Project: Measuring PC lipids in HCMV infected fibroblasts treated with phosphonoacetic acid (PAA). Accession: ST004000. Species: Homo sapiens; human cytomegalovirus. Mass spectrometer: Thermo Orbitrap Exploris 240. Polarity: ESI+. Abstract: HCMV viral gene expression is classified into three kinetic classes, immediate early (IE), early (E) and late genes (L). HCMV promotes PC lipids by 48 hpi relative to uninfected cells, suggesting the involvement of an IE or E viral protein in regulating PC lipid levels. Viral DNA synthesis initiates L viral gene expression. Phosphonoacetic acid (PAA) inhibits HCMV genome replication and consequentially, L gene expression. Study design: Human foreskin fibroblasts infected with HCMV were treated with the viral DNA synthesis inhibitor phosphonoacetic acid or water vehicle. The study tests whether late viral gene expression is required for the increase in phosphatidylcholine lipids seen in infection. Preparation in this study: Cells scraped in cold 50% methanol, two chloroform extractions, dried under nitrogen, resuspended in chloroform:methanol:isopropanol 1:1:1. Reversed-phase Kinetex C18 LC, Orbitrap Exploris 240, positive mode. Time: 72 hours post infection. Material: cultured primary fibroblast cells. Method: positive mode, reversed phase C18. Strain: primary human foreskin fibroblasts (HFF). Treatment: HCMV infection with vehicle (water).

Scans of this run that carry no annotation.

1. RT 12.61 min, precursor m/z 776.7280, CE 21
peakList = [
    (96.922,94),
    (121.094,80),
    (145.031,91),
    (153.986,91),
    (155.117,83),
    (270.088,80),
    (313.359,86),
    (373.433,91),
    (721.143,100)
]

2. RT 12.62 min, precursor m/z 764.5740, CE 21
peakList = [
    (102.128,100),
    (764.574,35)
]

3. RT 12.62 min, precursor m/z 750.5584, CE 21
peakList = [
    (88.112,100),
    (750.558,54)
]

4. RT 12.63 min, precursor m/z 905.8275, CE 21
peakList = [
    (325.156,3),
    (355.070,7),
    (429.089,3),
    (577.519,7),
    (578.520,19),
    (603.532,8),
    (604.540,9),
    (605.550,13),
    (606.554,37),
    (631.564,6),
    (632.569,13),
    (905.833,100)
]

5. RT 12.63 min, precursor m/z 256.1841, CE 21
peakList = [
    (88.076,1),
    (125.107,1),
    (194.009,5),
    (256.184,100)
]

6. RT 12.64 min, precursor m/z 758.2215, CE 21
peakList = [
    (149.045,7),
    (184.073,7),
    (221.084,9),
    (225.043,5),
    (239.095,7),
    (281.051,16),
    (299.062,25),
    (341.018,10),
    (355.069,18),
    (359.028,11),
    (415.036,16),
    (429.088,10),
    (503.108,11),
    (758.221,100)
]

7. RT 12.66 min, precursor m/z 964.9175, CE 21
peakList = [
    (102.128,100),
    (103.131,19),
    (121.972,9),
    (162.933,9),
    (177.018,9),
    (225.793,10),
    (312.353,9),
    (481.835,9),
    (907.779,10)
]

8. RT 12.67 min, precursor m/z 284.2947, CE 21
peakList = [
    (284.056,2),
    (284.295,100)
]

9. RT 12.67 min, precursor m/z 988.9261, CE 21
peakList = [
    (103.131,3),
    (120.128,1),
    (141.841,2),
    (304.365,2),
    (699.810,2),
    (988.927,100)
]

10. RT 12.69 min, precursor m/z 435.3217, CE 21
peakList = [
    (51.937,27),
    (52.947,31),
    (60.946,31),
    (128.863,28),
    (150.004,28),
    (150.139,26),
    (162.809,29),
    (163.795,29),
    (177.844,32),
    (251.278,28),
    (316.224,30),
    (408.153,33),
    (435.325,100)
]

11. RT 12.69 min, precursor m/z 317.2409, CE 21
peakList = [
    (102.128,100),
    (182.056,9),
    (241.148,9),
    (263.131,10)
]

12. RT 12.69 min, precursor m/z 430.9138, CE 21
peakList = [
    (58.032,4),
    (60.081,9),
    (64.977,19),
    (67.072,3),
    (158.964,100),
    (191.029,3),
    (254.869,3),
    (430.914,18)
]

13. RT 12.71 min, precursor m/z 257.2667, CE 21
peakList = [
    (118.023,1),
    (120.983,1),
    (195.012,3),
    (196.006,1),
    (249.862,1),
    (257.267,100)
]

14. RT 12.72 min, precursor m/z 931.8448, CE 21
peakList = [
    (148.047,2),
    (247.727,2),
    (282.189,2),
    (293.980,2),
    (411.120,2),
    (603.534,10),
    (604.539,21),
    (631.566,19),
    (632.421,2),
    (632.568,33),
    (660.602,3),
    (931.851,100)
]

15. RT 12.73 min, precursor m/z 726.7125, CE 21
peakList = [
    (102.128,100),
    (181.963,16),
    (185.958,17),
    (307.993,17)
]

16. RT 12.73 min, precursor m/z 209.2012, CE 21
peakList = [
    (149.023,4),
    (167.034,1),
    (209.201,100)
]

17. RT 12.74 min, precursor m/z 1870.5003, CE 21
peakList = [
    (221.085,100),
    (225.043,62),
    (239.095,30),
    (281.051,38),
    (299.061,51),
    (341.018,31),
    (355.070,79),
    (356.071,26),
    (357.067,18),
    (359.028,37),
    (429.088,35),
    (1164.871,13),
    (1722.562,13),
    (1870.498,18)
]

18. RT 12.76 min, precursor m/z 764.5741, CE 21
peakList = [
    (102.128,100),
    (764.574,34)
]

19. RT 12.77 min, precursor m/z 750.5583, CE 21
peakList = [
    (88.112,100),
    (750.558,53)
]

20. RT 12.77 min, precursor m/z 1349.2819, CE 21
peakList = [
    (201.918,5),
    (284.823,6),
    (301.677,6),
    (302.916,5),
    (363.736,5),
    (369.352,100),
    (370.355,40),
    (696.665,8),
    (697.665,9),
    (821.564,7),
    (982.049,6),
    (1299.182,7),
    (1313.729,6)
]

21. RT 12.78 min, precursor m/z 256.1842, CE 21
peakList = [
    (88.076,1),
    (125.107,1),
    (194.009,5),
    (256.184,100)
]

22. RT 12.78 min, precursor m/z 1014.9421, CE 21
peakList = [
    (106.606,4),
    (111.632,4),
    (131.565,4),
    (151.292,4),
    (167.822,4),
    (230.342,4),
    (328.450,4),
    (582.795,4),
    (1014.941,100)
]

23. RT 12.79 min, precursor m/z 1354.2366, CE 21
peakList = [
    (220.849,5),
    (247.858,4),
    (333.278,5),
    (420.856,4),
    (488.461,4),
    (701.620,100),
    (702.625,11),
    (720.011,5),
    (1056.789,5),
    (1354.235,13)
]

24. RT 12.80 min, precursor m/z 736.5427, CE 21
peakList = [
    (119.143,3),
    (195.017,3),
    (220.004,4),
    (369.851,4),
    (495.263,4),
    (551.329,13),
    (607.391,13),
    (663.453,14),
    (736.542,100)
]

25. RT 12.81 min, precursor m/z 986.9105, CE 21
peakList = [
    (126.884,5),
    (214.205,5),
    (250.203,6),
    (296.865,5),
    (301.835,5),
    (985.331,5),
    (986.918,100)
]

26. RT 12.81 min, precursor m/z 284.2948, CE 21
peakList = [
    (284.056,1),
    (284.294,100)
]

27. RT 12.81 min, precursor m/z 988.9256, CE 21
peakList = [
    (137.154,8),
    (299.197,9),
    (325.773,7),
    (642.958,7),
    (988.923,100)
]

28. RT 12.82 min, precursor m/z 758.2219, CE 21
peakList = [
    (149.045,13),
    (184.073,12),
    (221.084,7),
    (225.043,5),
    (239.095,6),
    (281.051,22),
    (299.062,32),
    (341.017,12),
    (355.070,18),
    (359.028,15),
    (415.035,14),
    (429.089,11),
    (503.107,13),
    (758.221,100)
]

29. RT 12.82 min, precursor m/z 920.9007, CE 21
peakList = [
    (102.128,100),
    (198.821,4),
    (574.951,5),
    (713.172,5),
    (823.094,5),
    (832.760,5),
    (920.899,52)
]

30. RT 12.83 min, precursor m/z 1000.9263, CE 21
peakList = [
    (357.688,9),
    (551.184,9),
    (858.191,9),
    (1000.925,100)
]

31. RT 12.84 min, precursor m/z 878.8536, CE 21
peakList = [
    (98.917,16),
    (101.054,15),
    (102.127,23),
    (145.938,18),
    (226.038,16),
    (229.912,18),
    (293.237,17),
    (510.428,16),
    (577.519,74),
    (579.534,91),
    (605.551,100),
    (615.569,19),
    (868.918,18)
]

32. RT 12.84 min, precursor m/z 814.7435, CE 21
peakList = [
    (94.908,23),
    (184.074,54),
    (283.975,27),
    (373.679,23),
    (538.334,25),
    (814.741,100)
]

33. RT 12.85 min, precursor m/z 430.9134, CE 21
peakList = [
    (60.081,6),
    (64.977,13),
    (98.984,3),
    (100.994,3),
    (120.017,3),
    (158.964,100),
    (286.149,3),
    (294.939,3),
    (430.915,15)
]

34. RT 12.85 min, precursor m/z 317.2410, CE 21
peakList = [
    (102.128,100),
    (141.956,11),
    (264.896,11)
]

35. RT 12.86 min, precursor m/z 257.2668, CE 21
peakList = [
    (70.088,1),
    (125.158,1),
    (195.012,1),
    (257.267,100)
]

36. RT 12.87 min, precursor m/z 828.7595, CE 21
peakList = [
    (98.851,82),
    (207.219,80),
    (376.565,100)
]

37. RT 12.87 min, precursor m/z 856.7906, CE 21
peakList = [
    (102.128,100),
    (586.987,7),
    (681.337,7),
    (751.702,7),
    (795.254,7)
]

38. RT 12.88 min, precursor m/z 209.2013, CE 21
peakList = [
    (149.023,4),
    (167.034,1),
    (203.086,1),
    (209.201,100)
]

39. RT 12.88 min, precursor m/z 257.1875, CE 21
peakList = [
    (81.968,1),
    (114.940,1),
    (195.012,4),
    (196.005,1),
    (257.188,100)
]

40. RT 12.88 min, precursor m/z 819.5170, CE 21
peakList = [
    (86.145,58),
    (123.436,59),
    (141.373,49),
    (147.802,63),
    (156.175,100),
    (157.082,60),
    (193.399,52),
    (215.305,59),
    (217.727,56),
    (293.088,66)
]

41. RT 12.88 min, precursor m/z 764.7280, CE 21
peakList = [
    (102.128,100)
]

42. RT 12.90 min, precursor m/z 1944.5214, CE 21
peakList = [
    (221.084,20),
    (225.043,13),
    (239.095,14),
    (281.051,11),
    (295.103,5),
    (299.062,13),
    (300.064,4),
    (341.018,5),
    (355.070,21),
    (356.070,5),
    (359.028,8),
    (415.036,4),
    (429.088,9),
    (1944.519,100)
]

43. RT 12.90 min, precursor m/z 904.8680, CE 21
peakList = [
    (158.881,14),
    (532.257,18),
    (577.516,17),
    (603.533,72),
    (605.550,100),
    (631.565,25),
    (694.043,20)
]

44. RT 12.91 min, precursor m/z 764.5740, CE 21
peakList = [
    (102.128,100),
    (764.574,38)
]

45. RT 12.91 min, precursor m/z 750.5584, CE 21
peakList = [
    (88.112,100),
    (750.558,55)
]

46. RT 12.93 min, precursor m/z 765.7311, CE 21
peakList = [
    (102.128,100),
    (103.131,14)
]

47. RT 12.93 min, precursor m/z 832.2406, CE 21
peakList = [
    (125.054,7),
    (170.191,7),
    (214.983,7),
    (221.085,16),
    (246.061,7),
    (281.051,12),
    (299.062,12),
    (355.070,61),
    (359.028,11),
    (429.090,13),
    (598.379,8),
    (660.474,7),
    (711.841,8),
    (832.239,100)
]

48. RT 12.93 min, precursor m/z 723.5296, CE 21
peakList = [
    (252.245,5),
    (300.988,4),
    (369.352,56),
    (370.355,55),
    (410.972,5),
    (413.314,5),
    (503.737,5),
    (551.324,6),
    (552.332,16),
    (608.392,24),
    (626.959,6),
    (664.457,35),
    (723.532,100)
]

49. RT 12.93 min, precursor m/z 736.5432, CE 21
peakList = [
    (86.893,55),
    (90.111,57),
    (134.151,52),
    (144.058,51),
    (148.933,48),
    (165.835,53),
    (298.729,63),
    (479.241,54),
    (608.397,100),
    (664.456,85)
]

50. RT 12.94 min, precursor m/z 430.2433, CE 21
peakList = [
    (60.081,16),
    (64.978,14),
    (74.063,4),
    (109.003,5),
    (126.941,5),
    (128.104,4),
    (158.964,100),
    (177.790,5),
    (311.294,6),
    (311.901,4),
    (430.243,66)
]

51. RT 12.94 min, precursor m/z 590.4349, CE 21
peakList = [
    (102.128,100),
    (277.798,19),
    (307.082,19),
    (564.015,22),
    (590.429,49)
]

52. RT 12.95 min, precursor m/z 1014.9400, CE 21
peakList = [
    (145.146,15),
    (166.877,13),
    (211.222,15),
    (256.001,15),
    (277.257,13),
    (413.147,14),
    (837.939,14),
    (888.473,15),
    (1014.945,100)
]

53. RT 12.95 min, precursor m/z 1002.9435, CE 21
peakList = [
    (219.980,21),
    (262.720,25),
    (268.864,26),
    (291.354,23),
    (344.920,26),
    (515.588,28),
    (1002.939,100)
]

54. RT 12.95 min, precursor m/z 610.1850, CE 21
peakList = [
    (98.946,9),
    (145.026,11),
    (166.888,10),
    (223.128,12),
    (239.096,16),
    (285.010,17),
    (299.062,12),
    (355.069,95),
    (446.969,9),
    (537.535,22),
    (610.183,100)
]

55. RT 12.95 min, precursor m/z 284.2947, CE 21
peakList = [
    (203.086,2),
    (284.295,100)
]

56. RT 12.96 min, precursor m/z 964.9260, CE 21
peakList = [
    (102.128,100),
    (210.265,2),
    (711.583,2),
    (964.926,52)
]

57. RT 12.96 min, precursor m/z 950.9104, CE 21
peakList = [
    (125.031,7),
    (172.011,6),
    (236.072,6),
    (313.365,6),
    (410.316,7),
    (520.709,6),
    (950.916,100)
]

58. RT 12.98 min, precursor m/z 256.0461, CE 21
peakList = [
    (88.076,10),
    (125.107,8),
    (194.009,65),
    (202.077,8),
    (256.046,100)
]

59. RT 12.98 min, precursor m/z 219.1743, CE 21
peakList = [
    (76.893,2),
    (81.887,2),
    (94.109,2),
    (147.150,2),
    (202.078,14),
    (219.174,100)
]

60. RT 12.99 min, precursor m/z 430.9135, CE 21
peakList = [
    (60.081,8),
    (64.977,9),
    (94.048,3),
    (98.984,5),
    (139.892,3),
    (151.935,3),
    (158.964,100),
    (177.829,4),
    (201.972,3),
    (202.077,13),
    (203.084,3),
    (430.915,23)
]
